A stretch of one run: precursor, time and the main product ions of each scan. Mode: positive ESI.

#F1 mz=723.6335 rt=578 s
|Product m/z|Abund|
|-----|-----|
|59.062|2|
|495.258|1|
|495.280|1|
|551.333|1|
|607.391|1|
|641.520|2|
|663.455|11|
|706.509|1|
|706.627|1|
|723.634|100|

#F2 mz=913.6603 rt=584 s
|Product m/z|Abund|
|-----|-----|
|599.504|2|
|600.506|4|
|601.520|50|
|602.523|100|
|604.538|4|
|614.484|4|
|616.503|3|
|896.743|34|
|913.654|5|

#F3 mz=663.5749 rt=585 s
|Product m/z|Abund|
|-----|-----|
|277.217|8|
|295.225|17|
|369.353|100|
|383.133|7|
|439.201|28|
|495.267|91|
|551.329|86|
|607.390|89|
|646.647|5|
|663.567|37|

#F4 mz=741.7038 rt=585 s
|Product m/z|Abund|
|-----|-----|
|439.378|12|
|440.381|18|
|467.410|61|
|468.414|100|
|495.442|28|
|496.445|59|
|523.472|31|
|524.477|75|
|551.503|14|
|552.507|43|

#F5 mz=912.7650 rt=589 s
|Product m/z|Abund|
|-----|-----|
|88.113|2|
|575.501|2|
|577.517|5|
|599.500|3|
|601.517|45|
|603.531|31|
|613.482|4|
|625.518|4|
|895.733|17|
|912.769|100|

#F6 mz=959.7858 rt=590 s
|Product m/z|Abund|
|-----|-----|
|59.063|3|
|874.693|6|
|899.707|11|
|901.715|5|
|959.789|100|

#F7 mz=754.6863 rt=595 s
|Product m/z|Abund|
|-----|-----|
|453.393|7|
|467.410|10|
|481.421|31|
|495.437|19|
|509.456|14|
|523.467|3|
|537.490|15|
|551.505|4|
|565.523|9|
|754.689|100|

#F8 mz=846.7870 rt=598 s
|Product m/z|Abund|
|-----|-----|
|547.465|56|
|548.475|75|
|549.481|100|
|550.491|73|
|551.493|74|
|573.481|65|
|575.495|57|
|600.507|47|
|601.510|76|
|829.719|97|

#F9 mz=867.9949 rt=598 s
|Product m/z|Abund|
|-----|-----|
|239.234|10|
|285.237|10|
|521.457|10|
|523.470|100|
|549.491|10|
|568.511|9|
|595.463|28|
|601.531|14|
|623.507|11|
|851.703|32|

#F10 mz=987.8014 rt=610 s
|Product m/z|Abund|
|-----|-----|
|132.137|12|
|621.500|11|
|902.727|15|
|905.731|24|
|905.771|22|
|927.703|100|
|927.741|22|
|927.765|11|
|928.721|24|
|929.765|18|

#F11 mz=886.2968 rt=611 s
|Product m/z|Abund|
|-----|-----|
|264.268|8|
|564.503|15|
|581.834|46|
|589.513|12|
|613.892|23|
|867.838|50|
|868.840|22|
|869.752|10|
|877.730|10|
|886.294|100|

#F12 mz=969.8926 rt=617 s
|Product m/z|Abund|
|-----|-----|
|88.112|100|
|89.115|10|
|577.526|8|
|578.522|9|
|903.741|10|
|952.809|5|
|966.780|4|

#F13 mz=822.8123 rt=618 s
|Product m/z|Abund|
|-----|-----|
|239.237|3|
|265.253|3|
|521.457|15|
|523.471|81|
|549.487|100|
|551.504|42|
|577.518|72|
|605.551|10|
|805.729|6|
|820.129|3|

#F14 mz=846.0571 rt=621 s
|Product m/z|Abund|
|-----|-----|
|547.462|74|
|548.473|98|
|548.562|46|
|549.484|56|
|549.510|47|
|551.497|84|
|575.498|100|
|601.548|78|
|758.579|55|
|828.718|46|

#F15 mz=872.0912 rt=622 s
|Product m/z|Abund|
|-----|-----|
|313.278|12|
|551.502|74|
|573.486|26|
|574.499|19|
|575.503|100|
|577.531|20|
|599.503|73|
|601.514|17|
|853.733|20|
|855.740|36|

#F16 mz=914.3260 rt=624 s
|Product m/z|Abund|
|-----|-----|
|608.858|5|
|609.867|43|
|610.874|48|
|611.880|38|
|612.885|22|
|613.891|9|
|614.896|1|
|895.865|2|
|914.328|100|

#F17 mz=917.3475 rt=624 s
|Product m/z|Abund|
|-----|-----|
|611.880|19|
|612.885|92|
|613.892|72|
|614.896|12|
|914.414|2|
|917.346|100|

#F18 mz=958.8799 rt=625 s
|Product m/z|Abund|
|-----|-----|
|59.063|1|
|60.084|1|
|74.098|1|
|88.113|1|
|102.128|22|
|958.875|100|

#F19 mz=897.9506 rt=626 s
|Product m/z|Abund|
|-----|-----|
|264.269|48|
|551.516|42|
|576.511|66|
|579.526|39|
|599.494|77|
|600.501|100|
|601.514|58|
|601.547|46|
|616.628|52|
|880.752|73|

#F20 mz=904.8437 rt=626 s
|Product m/z|Abund|
|-----|-----|
|601.511|18|
|602.521|41|
|603.524|76|
|604.531|96|
|605.537|100|
|606.544|64|
|607.547|45|
|630.547|11|
|631.554|10|
|887.791|57|

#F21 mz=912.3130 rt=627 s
|Product m/z|Abund|
|-----|-----|
|591.534|26|
|607.852|17|
|608.860|20|
|609.868|18|
|610.875|13|
|611.880|10|
|613.524|7|
|894.864|30|
|895.780|7|
|912.318|100|

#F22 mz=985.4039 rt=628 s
|Product m/z|Abund|
|-----|-----|
|88.113|9|
|102.128|44|
|103.086|2|
|103.132|4|
|590.520|2|
|602.518|3|
|903.735|3|
|968.732|2|
|968.828|2|
|985.417|100|

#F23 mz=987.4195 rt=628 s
|Product m/z|Abund|
|-----|-----|
|88.113|8|
|882.880|3|
|905.761|100|
|929.777|4|
|987.431|84|

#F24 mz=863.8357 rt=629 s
|Product m/z|Abund|
|-----|-----|
|563.503|52|
|564.507|100|
|565.518|28|
|566.523|52|
|575.503|26|
|576.507|50|
|578.523|48|
|589.519|43|
|590.522|94|
|604.539|41|

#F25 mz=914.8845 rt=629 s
|Product m/z|Abund|
|-----|-----|
|589.519|12|
|601.518|75|
|603.536|11|
|615.535|100|
|617.549|80|
|627.534|14|
|629.552|11|
|634.649|14|
|896.877|18|
|897.789|35|

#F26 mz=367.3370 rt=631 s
|Product m/z|Abund|
|-----|-----|
|88.077|3|
|88.113|100|
|89.116|39|
|147.119|4|
|159.117|4|
|173.132|5|
|227.182|5|
|255.211|4|
|322.298|4|
|367.336|56|

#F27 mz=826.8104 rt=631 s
|Product m/z|Abund|
|-----|-----|
|523.474|3|
|524.476|10|
|525.477|10|
|551.502|26|
|552.506|86|
|553.510|100|
|580.537|8|
|581.538|10|

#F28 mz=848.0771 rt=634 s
|Product m/z|Abund|
|-----|-----|
|548.493|47|
|549.484|64|
|550.485|56|
|550.504|21|
|551.506|61|
|574.490|61|
|575.500|100|
|576.488|21|
|576.515|21|
|603.532|19|

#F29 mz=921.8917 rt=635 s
|Product m/z|Abund|
|-----|-----|
|88.113|100|
|89.117|11|
|578.527|11|
|579.522|6|
|604.539|4|
|617.513|5|
|861.795|8|
|908.788|6|

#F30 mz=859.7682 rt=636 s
|Product m/z|Abund|
|-----|-----|
|263.234|3|
|575.495|4|
|575.514|4|
|577.517|38|
|578.533|3|
|579.532|12|
|602.526|1|
|603.535|29|
|841.776|5|
|859.774|100|

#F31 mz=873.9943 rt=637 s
|Product m/z|Abund|
|-----|-----|
|573.499|14|
|574.493|32|
|575.502|86|
|576.509|100|
|577.513|43|
|599.504|42|
|600.512|81|
|601.512|53|
|602.519|33|
|856.752|53|

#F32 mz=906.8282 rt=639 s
|Product m/z|Abund|
|-----|-----|
|577.517|3|
|603.527|7|
|604.532|8|
|605.545|13|
|606.549|11|
|607.551|10|
|608.564|6|
|609.571|5|
|632.571|3|
|906.831|100|

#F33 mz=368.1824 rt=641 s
|Product m/z|Abund|
|-----|-----|
|88.113|100|
|89.116|50|
|90.118|12|
|102.130|8|
|159.115|12|
|162.135|4|
|175.148|5|
|243.210|8|
|259.242|6|
|323.316|15|

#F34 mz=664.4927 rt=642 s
|Product m/z|Abund|
|-----|-----|
|189.170|3|
|205.192|2|
|367.336|6|
|369.351|100|
|496.267|16|
|552.329|13|
|608.393|28|
|629.548|8|
|647.670|5|

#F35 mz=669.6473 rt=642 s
|Product m/z|Abund|
|-----|-----|
|147.117|2|
|161.130|2|
|162.134|2|
|244.214|3|
|369.349|21|
|370.354|81|
|371.357|100|
|372.360|45|

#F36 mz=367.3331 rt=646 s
|Product m/z|Abund|
|-----|-----|
|88.112|100|
|89.115|36|
|322.306|4|
|367.338|14|

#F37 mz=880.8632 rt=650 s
|Product m/z|Abund|
|-----|-----|
|551.504|21|
|577.518|21|
|578.522|67|
|579.528|85|
|580.537|67|
|581.541|67|
|605.548|19|
|606.553|62|
|607.560|100|
|863.799|4|

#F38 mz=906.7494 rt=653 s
|Product m/z|Abund|
|-----|-----|
|577.519|27|
|603.533|11|
|604.539|42|
|605.546|81|
|606.552|60|
|607.560|100|
|608.569|9|
|609.572|10|
|633.579|29|
|906.760|15|

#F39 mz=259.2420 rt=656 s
|Product m/z|Abund|
|-----|-----|
|81.073|7|
|98.976|41|
|105.070|9|
|119.088|7|
|133.099|10|
|147.115|12|
|158.012|100|
|177.160|6|
|199.031|10|
|259.239|77|

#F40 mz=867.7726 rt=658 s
|Product m/z|Abund|
|-----|-----|
|579.534|50|
|580.538|100|

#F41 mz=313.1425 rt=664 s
|Product m/z|Abund|
|-----|-----|
|88.112|4|
|91.055|71|
|149.023|100|
|150.024|4|
|205.087|31|
|239.071|8|
|271.135|5|
|271.948|4|
|295.229|4|
|313.144|59|

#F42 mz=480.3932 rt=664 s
|Product m/z|Abund|
|-----|-----|
|88.113|84|
|89.116|32|
|167.993|22|
|177.092|3|
|281.054|3|
|414.273|4|
|445.294|6|
|462.244|10|
|462.266|3|
|480.391|100|

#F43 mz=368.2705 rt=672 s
|Product m/z|Abund|
|-----|-----|
|88.113|100|
|89.116|50|
|90.118|6|
|199.965|5|
|323.311|4|
|368.268|62|

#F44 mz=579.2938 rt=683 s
|Product m/z|Abund|
|-----|-----|
|301.141|100|
|579.291|19|

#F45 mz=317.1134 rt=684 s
|Product m/z|Abund|
|-----|-----|
|89.111|2|
|102.093|2|
|128.953|8|
|210.988|4|
|256.965|13|
|300.251|3|
|317.115|100|

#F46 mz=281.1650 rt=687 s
|Product m/z|Abund|
|-----|-----|
|121.028|4|
|122.032|4|
|123.034|3|
|149.023|57|
|150.026|79|
|151.028|100|
|205.085|3|
|206.089|7|
|207.091|17|
|281.166|22|

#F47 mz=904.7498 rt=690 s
|Product m/z|Abund|
|-----|-----|
|577.518|4|
|602.528|3|
|603.530|25|
|604.524|6|
|604.552|3|
|605.548|52|
|607.564|3|
|631.575|4|
|869.938|3|
|904.751|100|

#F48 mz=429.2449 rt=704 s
|Product m/z|Abund|
|-----|-----|
|149.094|7|
|163.112|12|
|165.090|62|
|175.111|5|
|177.091|8|
|191.108|6|
|205.123|9|
|219.134|6|
|411.370|5|
|429.240|100|

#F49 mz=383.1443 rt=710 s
|Product m/z|Abund|
|-----|-----|
|301.141|100|
|383.143|11|

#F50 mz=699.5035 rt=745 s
|Product m/z|Abund|
|-----|-----|
|429.236|1|
|579.536|14|
|601.517|21|
|639.158|1|
|682.477|1|
|699.495|100|

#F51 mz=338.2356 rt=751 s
|Product m/z|Abund|
|-----|-----|
|59.062|100|
|60.064|16|
|60.083|26|
|88.113|5|
|149.022|10|
|278.935|7|
|279.161|9|
|303.304|6|
|321.271|7|
|321.318|11|

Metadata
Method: reversed-phase LC-MS QTOF positive mode
Run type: pooled QC
Project: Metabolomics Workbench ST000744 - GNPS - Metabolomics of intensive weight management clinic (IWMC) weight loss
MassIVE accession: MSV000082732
